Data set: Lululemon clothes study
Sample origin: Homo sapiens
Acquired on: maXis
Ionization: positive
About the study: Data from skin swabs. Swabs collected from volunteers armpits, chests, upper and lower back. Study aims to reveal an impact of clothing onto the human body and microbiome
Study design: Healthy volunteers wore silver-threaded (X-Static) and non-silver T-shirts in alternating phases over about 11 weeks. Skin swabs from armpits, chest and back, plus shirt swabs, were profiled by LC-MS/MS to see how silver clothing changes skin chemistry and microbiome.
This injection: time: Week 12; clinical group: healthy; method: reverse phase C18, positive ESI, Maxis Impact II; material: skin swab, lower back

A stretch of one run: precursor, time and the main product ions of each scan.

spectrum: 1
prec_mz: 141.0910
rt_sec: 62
mass_to_charge: [95.0459,95.0847,97.0660,99.0784,113.0920,122.1178,123.0807,124.1576,125.0601,125.0891,141.0892]
abundance: [190,262,595,270,230,246,602,166,436,166,999]

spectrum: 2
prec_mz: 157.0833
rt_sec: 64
mass_to_charge: [96.0717,97.0640,138.8710,139.0704,141.0858,157.0805]
abundance: [272,254,309,218,200,999]

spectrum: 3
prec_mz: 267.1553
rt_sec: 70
mass_to_charge: [99.0421,115.0981,129.0492,135.0076,155.0502,181.1154,185.0143,205.1202,217.0102,222.1567,223.1462,249.1428,251.1776,267.1543]
abundance: [195,237,186,203,203,262,220,237,161,262,152,390,195,999]

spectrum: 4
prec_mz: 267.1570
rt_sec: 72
mass_to_charge: [115.0641,125.0605,137.1333,147.0838,167.1124,173.1017,195.1229,200.0694,201.0113,201.9951,204.0551,206.0399,209.0927,220.1196,222.1571,224.0698,231.1360,244.0396,246.9915,250.1407,265.1470,267.1542]
abundance: [211,297,164,289,148,219,226,289,242,211,187,148,156,219,187,156,195,250,281,273,164,999]

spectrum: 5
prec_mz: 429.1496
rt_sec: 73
mass_to_charge: [86.0623,149.0588,167.0634,184.0732,184.1137,189.0454,189.1002,199.1015,202.0856,206.1000,225.0800,226.0678,226.1000,227.0740,231.0603,243.0575,267.1244,268.1094,293.0110,395.1683,403.2016,410.1049]
abundance: [147,189,152,121,137,163,137,126,126,131,163,999,195,168,195,121,184,147,158,137,147,137]

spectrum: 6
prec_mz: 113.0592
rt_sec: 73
mass_to_charge: [95.0514,113.0589]
abundance: [350,999]

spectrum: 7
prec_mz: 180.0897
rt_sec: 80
mass_to_charge: [126.0486,136.0737,138.0906,139.0635,141.0953,147.8910,151.0708,171.0815]
abundance: [999,468,874,812,812,344,593,874]

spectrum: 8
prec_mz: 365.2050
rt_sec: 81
mass_to_charge: [118.0652,119.0714,146.0417,146.0591,157.0799,159.0864,167.0662,183.1000,185.0823,188.0712,190.0234,196.0691,205.0967,206.1004,223.0535,229.1140,231.1593,244.1039,252.1057,253.0235,288.1147,349.1288]
abundance: [107,177,177,149,140,182,163,257,196,798,112,168,999,290,126,126,121,149,126,224,107,107]

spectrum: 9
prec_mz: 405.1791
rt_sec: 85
mass_to_charge: [107.0851,149.0631,155.9887,181.0963,183.0388,183.1048,196.9961,199.0629,199.0952,205.0969,209.0775,217.0723,227.0627,245.0407,245.0673,248.1438,263.0822,271.1398,298.1387,359.1728,361.1427,387.1166]
abundance: [265,300,336,336,212,239,230,310,310,398,248,999,292,221,433,230,831,318,256,310,248,248]

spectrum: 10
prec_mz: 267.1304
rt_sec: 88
mass_to_charge: [107.0832,118.0914,143.1056,149.0974,162.0768,166.1249,190.8153,198.0544,199.0589,207.0986,211.0637,211.1390,215.0723,221.0745,231.1416,233.1472,235.0761,242.0335,249.1113,249.1490,265.1400,267.1332]
abundance: [167,124,308,216,173,184,167,178,135,86,113,130,103,178,119,178,103,119,146,113,135,999]

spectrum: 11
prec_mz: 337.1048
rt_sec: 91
mass_to_charge: [144.0321,159.1034,179.0629,181.0839,182.0690,182.9505,183.0636,183.0971,183.1202,184.0976,189.0992,206.0920,249.1270,251.1301,272.1544,287.1055,300.1921,313.0909,319.2879,321.1731,335.2174,337.1028]
abundance: [112,112,134,262,112,112,128,380,117,140,145,352,184,128,167,145,167,162,134,134,190,999]

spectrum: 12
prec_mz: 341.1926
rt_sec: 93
mass_to_charge: [97.0662,100.0396,105.0343,163.0756,169.1313,179.0709,180.0904,181.0867,182.0600,183.0743,183.0986,184.1122,191.1483,207.0929,213.1055,220.1162,220.8821,239.0314,271.1009,283.0270,295.1210,323.1499]
abundance: [149,178,264,155,161,155,126,517,172,344,999,144,121,121,126,126,132,155,144,161,161,126]

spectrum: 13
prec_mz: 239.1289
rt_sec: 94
mass_to_charge: [105.0319,106.0348,117.0894,123.0861,153.0850,163.0739,163.1099,177.1069,179.0603,179.0816,187.1523,193.1552,194.1279,195.0336,196.1393,196.9182,201.0448,203.1086,220.0424,222.1596,223.0570,223.1194]
abundance: [210,226,89,193,193,999,210,218,234,226,193,266,72,169,242,201,137,234,234,137,97,258]

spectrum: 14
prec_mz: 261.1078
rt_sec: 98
mass_to_charge: [107.0833,110.0673,132.1033,132.1513,171.0847,183.1003,190.1174,197.1308,198.0518,200.1284,201.1071,221.0896,225.1555,227.1643,233.0733,242.0679,243.0325,243.1194,244.1203,244.1732,251.0926,261.1044]
abundance: [261,243,171,198,360,234,243,153,153,216,216,171,288,270,198,162,162,270,180,504,171,999]

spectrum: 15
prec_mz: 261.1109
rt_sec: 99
mass_to_charge: [86.0981,121.0989,125.0580,132.0967,139.0731,153.0923,155.0451,156.0909,161.0612,167.0733,170.0623,172.0600,173.1249,199.1179,201.1237,207.1386,226.1428,227.1112,227.1592,242.1356,244.1012,261.1094]
abundance: [283,189,157,228,228,252,212,244,157,181,236,205,205,228,189,189,173,299,228,173,197,999]

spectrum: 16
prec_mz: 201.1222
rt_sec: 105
mass_to_charge: [93.0681,116.0764,138.1024,140.0706,141.0968,142.0930,147.0809,151.0734,155.0648,162.0736,165.0893,176.9689,183.1038,183.1389,184.1401,189.0749,201.1185]
abundance: [214,196,241,223,152,161,223,178,196,223,277,259,508,161,196,285,999]

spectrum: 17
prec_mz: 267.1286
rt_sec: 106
mass_to_charge: [113.0666,115.0680,128.0262,153.0971,160.9701,167.0217,171.1182,183.1012,191.0737,224.1048,225.0240,227.0420,235.0880,239.1450,242.0177,245.0135,249.1550,251.1261,251.2024,253.0744,254.0512,267.1301]
abundance: [111,147,70,176,94,164,115,102,164,106,65,78,94,78,111,102,74,135,90,102,57,999]

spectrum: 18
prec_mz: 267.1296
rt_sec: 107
mass_to_charge: [98.9765,117.0137,117.0698,139.0753,143.1085,167.1040,178.1019,196.0664,207.0839,207.1326,209.0430,217.1066,225.1105,226.1096,230.0685,231.1261,245.0080,248.0778,249.1296,251.1329,253.1250,267.1331]
abundance: [126,109,134,130,101,101,80,122,97,92,118,126,92,105,134,109,113,80,113,84,139,999]

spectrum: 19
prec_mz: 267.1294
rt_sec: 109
mass_to_charge: [85.0104,153.8793,165.1252,167.1068,171.1365,176.0403,176.1196,179.0761,185.9526,207.1185,209.0605,230.9386,233.0741,245.1415,249.1394,251.1047,265.1366,267.1294]
abundance: [170,32,149,138,117,122,154,64,32,122,112,85,159,96,186,106,170,999]

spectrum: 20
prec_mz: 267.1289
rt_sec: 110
mass_to_charge: [109.0624,111.1227,115.1152,121.1012,153.0480,162.0865,166.0608,168.1021,173.1276,201.0928,207.0900,209.0635,209.0837,213.0357,214.1388,220.0778,225.1080,237.0251,249.1470,250.1528,251.1270,267.1328]
abundance: [153,143,211,127,169,159,106,132,111,132,127,132,132,100,95,132,106,95,143,137,164,999]

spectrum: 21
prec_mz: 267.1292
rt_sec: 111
mass_to_charge: [114.0919,131.0865,173.1198,178.1315,179.1056,181.0512,207.0958,209.1212,218.1235,221.1368,231.0660,231.0993,233.1581,233.1732,238.8099,249.1450,250.1245,250.1490,265.0720,265.1436,267.1329]
abundance: [134,118,126,84,84,126,97,71,59,130,71,97,134,143,46,105,113,105,97,97,999]

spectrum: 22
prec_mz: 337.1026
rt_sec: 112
mass_to_charge: [118.0676,127.0391,137.1168,147.0425,170.0261,177.0487,181.0914,192.0790,195.1031,206.0596,208.0771,212.0719,225.1588,247.0976,261.1007,265.1369,277.1911,300.0992,318.1713,319.1992,335.1739,337.1036]
abundance: [168,287,150,191,180,174,161,203,168,168,203,161,155,174,233,150,155,174,155,203,155,999]

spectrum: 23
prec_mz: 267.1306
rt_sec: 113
mass_to_charge: [91.0506,113.0626,114.0197,136.0789,137.1146,148.0587,153.0335,181.0915,189.0699,207.0960,209.0682,221.0393,221.1933,224.1233,228.0610,248.1507,249.1242,249.1493,249.2877,252.1762,265.1695,267.1315]
abundance: [292,186,177,159,150,292,186,221,186,248,239,203,256,221,283,159,230,195,195,124,168,999]

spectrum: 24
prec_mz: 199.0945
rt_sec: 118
mass_to_charge: [99.0320,99.0478,109.0642,111.0784,112.0734,125.0600,141.0527,149.0582,155.0672,163.0712,165.0882,165.1378,166.0322,168.0759,171.0607,174.0850,181.0868,182.0885,183.0256,183.0687,183.1004,199.0935]
abundance: [254,79,184,272,219,202,228,219,193,307,289,333,131,280,184,193,999,386,193,202,692,535]

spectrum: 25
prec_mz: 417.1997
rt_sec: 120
mass_to_charge: [105.0340,109.0621,130.1075,144.0795,165.0872,173.0721,177.0084,181.0961,182.0461,183.1014,183.1279,188.1311,201.1137,217.0983,235.0327,239.0677,255.0708,303.0916,384.2377,399.1817,406.1644,415.0664]
abundance: [220,206,206,206,470,301,206,198,257,999,242,220,228,558,206,235,250,309,279,272,220,213]

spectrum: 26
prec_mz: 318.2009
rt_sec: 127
mass_to_charge: [98.0280,116.0668,121.0639,123.0463,136.0601,136.0787,156.0660,159.0784,160.0746,182.0949,188.1452,200.1033,227.1323,233.0986,239.1084,255.1223,269.1076,274.1226,274.1786,281.1519,300.1880,318.2018]
abundance: [95,95,102,136,99,99,102,122,105,126,112,299,99,129,109,112,102,122,109,153,302,999]

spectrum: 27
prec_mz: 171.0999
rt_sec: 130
mass_to_charge: [85.0270,99.0462,111.0409,111.0808,113.0944,120.0342,125.0979,126.1026,127.0392,128.0423,151.0860,152.0373,153.0980,154.0995,155.0305,155.0627,155.1046,160.0243,171.0985]
abundance: [169,94,187,169,125,150,181,131,100,75,94,162,162,206,131,144,244,237,999]

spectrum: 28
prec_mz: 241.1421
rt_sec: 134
mass_to_charge: [107.0851,125.0579,139.0660,143.0959,143.1113,159.1158,163.0753,179.1080,181.1215,187.0948,194.1221,195.1084,195.1417,197.1275,207.1476,219.0152,223.1994,225.1487,225.1913,226.1187,237.0094,241.1398]
abundance: [203,268,187,235,211,325,268,235,252,211,235,300,219,203,300,317,252,235,227,292,227,999]

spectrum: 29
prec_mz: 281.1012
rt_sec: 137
mass_to_charge: [95.0478,111.0490,118.0111,141.0243,186.0971,195.0999,205.1197,221.0824,223.0903,231.0110,234.1239,243.0224,248.0684,251.1306,262.1388,263.0942,263.9248,264.0963,268.0667,269.0777,277.0645,281.0997]
abundance: [289,280,350,307,350,421,272,526,350,289,324,289,272,342,324,657,280,412,614,272,394,999]

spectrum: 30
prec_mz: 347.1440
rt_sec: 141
mass_to_charge: [113.0540,125.0937,135.0815,148.0706,153.0603,162.0383,170.0519,185.0823,186.0889,187.1082,209.1137,211.0743,214.1475,225.0871,247.2665,251.1072,253.0830,256.0615,275.1036,311.1198,319.0994,329.1656]
abundance: [192,161,172,161,197,207,177,399,212,172,252,999,166,172,166,278,207,166,227,207,172,232]

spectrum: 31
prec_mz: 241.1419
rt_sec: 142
mass_to_charge: [86.0935,92.0604,101.0596,113.0624,118.0978,129.0740,137.0281,149.0938,151.1102,155.1063,157.1625,163.1123,178.1632,181.1206,183.0986,187.0295,196.1084,205.0870,207.1331,210.1012,223.0939,241.1404]
abundance: [72,70,111,87,99,87,67,67,82,135,67,123,79,77,116,65,67,87,79,91,82,999]

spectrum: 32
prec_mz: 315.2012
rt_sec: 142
mass_to_charge: [99.0460,119.0846,141.0878,143.1348,149.0584,149.0925,150.0646,152.0591,158.0676,158.0977,163.1123,175.0957,192.0523,193.1274,216.1190,219.1244,228.1327,233.0498,266.1135,294.0850,300.1643,315.2008]
abundance: [159,143,418,169,613,206,169,185,153,206,164,143,264,143,159,164,169,159,148,227,148,999]

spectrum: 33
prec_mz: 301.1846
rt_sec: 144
mass_to_charge: [123.0462,137.0607,149.0925,155.1070,157.1151,164.9973,172.0679,180.1374,181.0912,183.0741,192.1020,198.1480,207.1386,227.0786,231.1021,241.1548,242.1635,245.1197,247.0848,247.1349,265.1418,285.1547]
abundance: [127,167,107,471,110,104,134,154,110,100,127,177,100,107,120,999,200,104,110,140,147,100]

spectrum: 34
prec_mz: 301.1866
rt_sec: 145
mass_to_charge: [85.0361,107.0852,109.0395,137.1004,143.1061,155.1077,159.0256,172.1411,175.0589,180.1384,181.1288,190.0485,234.8746,239.1515,240.1472,241.1195,241.1533,243.1369,250.0960,267.1539,283.0437,301.1898]
abundance: [216,179,222,191,185,444,185,222,222,253,179,191,284,234,216,308,999,185,210,247,204,302]

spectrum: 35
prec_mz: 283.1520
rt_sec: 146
mass_to_charge: [99.0440,129.1033,139.0754,144.0630,153.0922,167.1080,179.0920,181.0837,196.0581,197.1079,205.1198,207.1054,211.0968,225.1067,249.1460,259.0287,265.1428,267.1216,267.1597,281.0955,281.1422,283.1496]
abundance: [397,225,218,258,225,225,251,258,225,238,212,225,384,265,470,271,404,304,337,337,218,999]

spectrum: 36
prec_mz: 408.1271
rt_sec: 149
mass_to_charge: [110.0524,111.0785,125.0423,127.0389,151.0930,169.0482,172.1095,175.0824,193.1134,211.1676,227.1680,237.1059,247.0752,250.0693,257.1267,260.1505,265.1364,268.0825,278.1620,278.1902,311.2046,408.1289]
abundance: [143,175,147,143,134,134,134,161,134,147,161,281,166,212,138,143,138,281,838,175,138,999]

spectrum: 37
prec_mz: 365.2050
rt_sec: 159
mass_to_charge: [99.0420,106.0510,127.0758,149.0972,161.0711,167.1066,181.1392,183.1389,189.1121,197.0744,220.0272,221.0860,228.1174,234.1231,235.1231,265.0488,269.1007,293.2111,310.1831,348.1966,363.1368,365.2072]
abundance: [67,53,58,53,56,58,49,51,67,51,49,51,69,999,166,53,49,58,53,51,58,211]

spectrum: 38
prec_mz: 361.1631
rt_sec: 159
mass_to_charge: [96.0874,153.0035,157.0835,163.0775,167.0720,181.0494,181.0883,182.0553,187.1438,192.0659,193.0842,194.0527,207.1002,209.1208,225.1703,231.1322,274.1321,306.1488,325.1321,327.1857,343.2386,359.1761]
abundance: [181,197,170,223,207,999,197,282,191,181,276,229,202,218,181,175,186,181,175,335,255,175]

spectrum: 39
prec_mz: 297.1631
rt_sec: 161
mass_to_charge: [87.0401,109.0953,111.0846,113.0939,115.0401,126.0641,131.0496,135.1298,167.0972,170.1112,175.0373,180.0631,199.0752,199.0987,201.0894,253.1152,254.1682,263.1584,279.1930,281.1405,295.1496,297.1672]
abundance: [103,79,82,76,87,97,97,84,79,84,74,92,76,113,84,116,76,74,95,95,129,999]

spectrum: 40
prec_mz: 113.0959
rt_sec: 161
mass_to_charge: [93.0488,95.0852,96.0914,113.0938]
abundance: [134,999,203,505]

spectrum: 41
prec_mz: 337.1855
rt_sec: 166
mass_to_charge: [107.0688,138.1261,139.0501,139.1133,140.1156,156.1309,160.1326,172.1124,174.0512,182.1105,189.1135,199.1429,202.0910,214.0980,215.1337,247.0568,275.1623,278.1567,318.0793,319.1717,326.1605,337.1853]
abundance: [71,80,166,179,71,104,80,73,71,75,66,168,69,71,80,71,82,66,77,75,71,999]

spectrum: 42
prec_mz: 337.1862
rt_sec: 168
mass_to_charge: [118.0763,121.1034,123.1148,125.1004,137.0981,155.0378,156.0810,173.1538,179.1269,193.0863,208.1259,218.1558,236.9914,246.1499,258.1596,259.1480,265.1855,278.1800,296.1277,318.1717,335.1899,337.1855]
abundance: [291,320,281,291,339,310,349,631,339,291,310,330,301,398,310,436,320,378,291,417,330,999]

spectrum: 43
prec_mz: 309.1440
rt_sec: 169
mass_to_charge: [98.0714,107.0708,119.0607,121.0946,139.0536,151.0394,151.1135,165.0895,202.1079,211.0684,213.0532,227.0873,261.1117,265.1530,267.0860,273.1179,291.1339,292.1377,293.1741,293.2059,307.1574,309.1439]
abundance: [64,79,81,66,58,60,68,115,58,62,73,60,66,156,58,60,83,62,77,62,94,999]

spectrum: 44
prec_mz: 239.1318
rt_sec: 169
mass_to_charge: [91.0543,93.0664,113.0710,120.0363,120.0794,121.0859,125.0915,127.0907,163.0741,166.0835,179.1071,181.0832,190.0979,191.9586,191.9807,192.0663,192.0994,193.1012,193.1220,199.0843,205.1243,221.1160]
abundance: [532,580,532,693,564,515,500,725,419,500,419,419,403,403,677,419,999,500,515,580,548,918]

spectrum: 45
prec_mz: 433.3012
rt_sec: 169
mass_to_charge: [107.0811,113.0985,127.0750,140.1148,157.1251,159.1311,167.1455,181.0507,215.1249,217.1254,217.1555,218.1567,219.0273,223.1373,233.0793,239.1401,250.1685,273.0826,279.2039,315.0922,405.1386,414.2620]
abundance: [174,132,128,179,268,157,140,476,136,140,999,230,149,128,200,213,132,132,140,140,187,140]

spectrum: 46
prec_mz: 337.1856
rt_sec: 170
mass_to_charge: [83.0552,97.0622,127.0794,138.1313,139.1117,156.1411,161.0409,161.0672,161.0965,177.0653,199.1473,205.0857,248.1628,261.1480,265.0814,277.1450,289.1471,302.1461,319.1770,320.1744,335.1585,337.1856]
abundance: [101,86,81,86,220,223,86,81,187,144,190,78,81,78,94,142,89,119,180,78,131,999]

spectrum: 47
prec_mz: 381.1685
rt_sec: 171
mass_to_charge: [116.0722,135.0861,141.0920,143.1086,151.0760,157.1201,171.0844,171.1131,189.1144,195.0668,195.1029,201.0870,210.1214,245.0791,249.1071,261.1115,262.1165,266.1428,267.1003,290.0859,321.2872,322.1909]
abundance: [749,708,645,812,749,728,645,687,770,687,666,666,645,916,999,666,666,645,749,791,645,687]

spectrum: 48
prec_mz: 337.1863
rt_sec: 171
mass_to_charge: [123.0528,123.1169,126.0980,135.0838,139.0520,139.1089,156.1383,159.0356,182.1163,193.0748,198.1187,201.0079,247.1380,249.1174,281.1304,283.1910,297.0568,319.1711,320.1619,322.2124,335.1601,337.1815]
abundance: [187,187,200,225,200,375,381,212,225,231,187,200,187,187,212,256,200,475,250,206,194,999]

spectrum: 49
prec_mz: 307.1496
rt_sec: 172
mass_to_charge: [99.0440,99.0718,101.0579,122.0321,123.0860,127.0322,135.0791,161.0976,163.0767,163.1098,171.1183,173.1248,215.1412,228.1086,232.0507,233.1289,255.1540,269.1368,271.1650,289.1652,291.1868,307.1532]
abundance: [122,103,130,103,111,99,126,103,118,111,103,107,122,103,103,142,107,138,107,103,107,999]

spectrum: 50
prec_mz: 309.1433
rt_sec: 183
mass_to_charge: [113.0773,124.0889,141.0932,166.1095,169.0898,179.0708,188.1425,193.1230,206.1224,209.1537,221.1485,222.0972,237.1232,239.1946,246.1779,248.1409,251.1638,253.1001,292.1473,293.1800,293.2128,307.1539]
abundance: [125,158,146,133,154,133,158,214,142,202,178,150,158,174,129,154,417,162,138,138,214,999]

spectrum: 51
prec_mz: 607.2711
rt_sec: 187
mass_to_charge: [167.0705,173.0594,175.1515,190.0647,203.0744,205.0860,206.0886,217.0859,235.0980,247.0925,265.1099,295.1477,307.1507,308.1544,330.1114,331.1144,384.1511,395.2115,401.1647,402.1604,419.1735,604.2067]
abundance: [521,391,248,261,239,408,204,508,400,265,999,291,404,191,230,261,269,334,725,387,291,217]

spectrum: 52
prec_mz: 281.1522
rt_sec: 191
mass_to_charge: [101.0580,107.0474,107.0852,109.1060,127.0390,133.0629,147.0776,151.1201,152.0862,161.0966,168.0917,169.0846,183.1067,187.1127,189.1627,205.1172,221.1277,223.1372,245.1665,265.1334,268.0957,281.1539]
abundance: [433,999,481,505,373,662,349,361,349,397,373,385,373,457,481,698,397,493,361,614,409,710]

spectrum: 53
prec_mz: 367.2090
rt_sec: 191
mass_to_charge: [97.0328,97.0602,99.0520,104.1036,123.0440,143.0634,153.0923,163.1022,164.0854,173.1354,239.1070,244.1168,291.1146,309.1497,323.2070,331.1896,349.2032,350.2103,351.2158,365.1468,365.1938,367.2104]
abundance: [124,121,124,124,157,121,179,150,139,117,143,121,132,139,187,135,238,154,260,139,296,999]

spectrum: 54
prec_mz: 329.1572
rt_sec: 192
mass_to_charge: [99.0483,125.0937,128.0602,159.1136,160.1326,173.0962,183.1033,195.0725,206.1568,211.0794,211.1294,225.1140,228.1840,241.1638,251.1649,267.1055,277.1754,295.1544,295.1906,302.1830,309.1078,329.1568]
abundance: [176,223,166,160,186,166,326,181,202,212,181,280,160,212,186,171,310,171,295,191,166,999]

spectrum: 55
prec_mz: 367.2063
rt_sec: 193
mass_to_charge: [95.0402,165.0614,182.0681,183.1068,189.1254,209.0837,215.1250,221.1575,231.1349,249.1090,267.0990,273.0916,284.1942,301.1384,324.1065,333.2056,347.1983,349.2128,350.2031,351.2087,365.1899,367.2092]
abundance: [182,157,157,148,153,187,172,182,153,162,157,157,167,167,177,187,157,305,394,202,359,999]

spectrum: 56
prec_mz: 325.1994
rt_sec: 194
mass_to_charge: [95.0498,107.0505,108.0870,109.0664,109.1018,137.1003,159.1234,163.1097,168.1432,175.1219,181.1634,191.1095,203.1026,207.0439,235.1369,243.1778,268.2064,290.2180,306.2047,307.1862,323.1822,325.1977]
abundance: [88,78,78,76,76,74,81,83,81,81,78,102,76,76,78,86,88,88,114,138,102,999]

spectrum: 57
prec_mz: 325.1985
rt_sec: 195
mass_to_charge: [95.0480,107.0502,107.0861,122.0740,127.0615,137.0631,149.0534,151.0785,153.0875,155.1047,207.1340,209.1533,244.1729,273.1475,273.1832,289.1747,291.2007,307.1457,307.1928,308.2076,309.2034,325.1981]
abundance: [132,132,126,106,116,225,109,129,109,139,179,112,109,172,146,238,119,139,165,116,165,999]

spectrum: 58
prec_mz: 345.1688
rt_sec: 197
mass_to_charge: [105.0325,107.0489,133.0602,137.0597,141.0531,163.0778,181.0505,183.0457,183.1365,238.0580,265.1815,283.0975,295.1268,300.1095,308.1948,311.2193,326.2361,327.1680,328.2015,329.1955,343.1016,343.2286]
abundance: [608,416,333,999,325,483,616,433,416,366,674,400,425,333,416,641,383,316,400,425,325,358]

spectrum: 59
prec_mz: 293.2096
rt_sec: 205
mass_to_charge: [95.0842,97.0641,99.0420,107.0832,109.1124,123.0791,125.0984,137.0910,147.1154,153.0923,162.1143,169.1079,193.1557,194.1618,203.1510,211.1307,217.1516,219.1431,225.0331,257.1985,275.1555,275.1964]
abundance: [526,377,579,289,333,386,289,368,289,657,368,359,368,614,307,999,298,421,377,333,307,762]

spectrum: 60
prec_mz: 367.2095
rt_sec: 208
mass_to_charge: [91.0658,101.0621,107.0792,119.0847,143.1040,149.0975,173.0963,241.1639,244.0922,251.1250,262.1169,277.0685,291.1523,309.1677,323.1895,331.1960,338.1081,349.2066,350.2025,365.1451,365.1943,367.2080]
abundance: [118,217,158,114,136,125,140,121,125,198,143,162,173,121,220,125,132,290,158,213,521,999]
